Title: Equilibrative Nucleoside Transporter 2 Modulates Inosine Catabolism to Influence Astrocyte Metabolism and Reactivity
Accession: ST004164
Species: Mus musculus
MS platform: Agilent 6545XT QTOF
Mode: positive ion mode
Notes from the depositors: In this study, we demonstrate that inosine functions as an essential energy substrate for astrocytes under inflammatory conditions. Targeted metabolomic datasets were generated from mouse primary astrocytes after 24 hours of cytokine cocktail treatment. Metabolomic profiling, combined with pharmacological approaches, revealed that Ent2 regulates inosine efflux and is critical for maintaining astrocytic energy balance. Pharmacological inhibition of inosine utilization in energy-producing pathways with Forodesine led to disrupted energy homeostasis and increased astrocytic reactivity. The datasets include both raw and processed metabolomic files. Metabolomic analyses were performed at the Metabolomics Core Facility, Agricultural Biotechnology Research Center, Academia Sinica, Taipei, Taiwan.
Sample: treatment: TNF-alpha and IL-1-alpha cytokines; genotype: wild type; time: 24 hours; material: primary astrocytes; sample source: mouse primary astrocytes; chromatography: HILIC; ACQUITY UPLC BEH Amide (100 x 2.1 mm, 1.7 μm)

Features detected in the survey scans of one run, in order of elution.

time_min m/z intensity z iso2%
0.11 124.076 5.4e2 - -
0.13 79.054 2.7e2 - -
0.14 199.191 3.2e2 - -
0.14 126.021 2.9e2 - -
0.14 152.107 2.8e2 - -
0.15 115.076 3.6e2 - -
0.16 97.065 6.6e2 - -
0.16 142.122 4.0e2 - -
0.16 356.855 2.7e2 - -
0.16 55.054 2.4e2 - -
0.18 183.102 2.7e2 - -
0.19 169.133 3.1e2 - -
0.19 211.134 2.8e2 - -
0.20 101.008 3.8e2 - -
0.20 84.964 2.6e2 - -
0.20 195.138 3.6e2 - -
0.20 95.060 3.0e2 - -
0.21 110.060 3.0e2 - -
0.22 180.102 3.3e2 - -
0.22 169.086 2.9e2 - -
0.24 199.191 3.4e2 - -
0.26 99.044 4.9e2 - -
0.27 81.913 3.5e2 - -
0.27 112.076 3.3e2 - -
0.27 217.104 2.7e2 - -
0.28 85.065 3.0e2 - -
0.29 251.981 3.0e2 - -
0.29 142.122 2.4e2 - -
0.30 128.071 3.0e2 - -
0.30 109.065 2.7e2 - -
0.32 142.035 3.4e2 - -
0.36 97.065 6.2e2 - -
0.36 124.076 5.7e2 - -
0.36 184.180 3.0e2 - -
0.37 483.414 3.0e2 - -
0.37 127.075 3.0e2 - -
0.38 181.126 3.3e2 - -
0.40 153.091 3.3e2 - -
0.40 169.087 2.9e2 - -
0.40 266.865 3.4e2 - -
0.40 199.192 2.8e2 - -
0.41 169.133 3.1e2 - -
0.41 251.982 2.9e2 - -
0.42 183.102 3.2e2 - -
0.43 85.066 2.6e2 - -
0.45 485.430 3.8e2 - -
0.46 195.138 3.7e2 - -
0.46 94.065 3.1e2 - -
0.48 157.975 3.5e2 - -
0.48 81.913 2.3e2 - -
0.49 153.091 3.1e2 - -
0.50 109.101 3.8e2 - -
0.50 97.065 7.0e2 - -
0.50 101.008 3.8e2 - -
0.50 180.978 3.3e2 - -
0.51 155.070 3.3e2 - -
0.54 112.095 4.5e2 - -
0.54 112.076 4.1e2 - -
0.54 115.076 2.6e2 - -
0.55 169.086 3.5e2 - -
0.55 85.065 2.6e2 - -
0.55 413.264 2.5e2 - -
0.57 123.055 3.4e2 - -
0.58 127.074 3.0e2 - -
0.59 142.035 4.5e2 - -
0.60 483.414 2.8e2 - -
0.62 124.076 5.1e2 - -
0.62 94.065 3.5e2 - -
0.64 170.118 3.1e2 - -
0.64 119.088 2.9e2 - -
0.64 137.106 2.4e2 - -
0.65 146.926 3.2e2 - -
0.65 447.344 2.3e2 - -
0.68 217.104 3.3e2 - -
0.68 128.070 3.0e2 - -
0.69 115.076 3.2e2 - -
0.70 425.362 3.3e2 - -
0.72 82.065 3.3e2 - -
0.75 183.103 3.2e2 - -
0.75 97.065 5.7e2 - -
0.75 85.065 3.5e2 - -
0.76 180.978 2.8e2 - -
0.77 199.191 2.4e2 - -
0.78 75.092 3.6e2 - -
0.78 153.091 3.3e2 - -
0.78 157.975 3.2e2 - -
0.79 125.025 4.5e2 - -
0.79 115.076 3.0e2 - -
0.80 637.304 1.4e3 1 -
0.80 659.286 1.2e3 - -
0.80 675.259 1.2e3 - -
0.80 752.402 7.5e2 - -
0.80 184.180 3.4e2 - -
0.81 686.356 6.8e2 - -
0.81 628.193 5.8e2 - -
0.82 502.315 1.4e3 - -
0.82 313.273 1.0e3 - -
0.82 167.055 1.0e3 - -
0.82 207.032 9.4e2 - -
0.82 445.118 9.3e2 - -
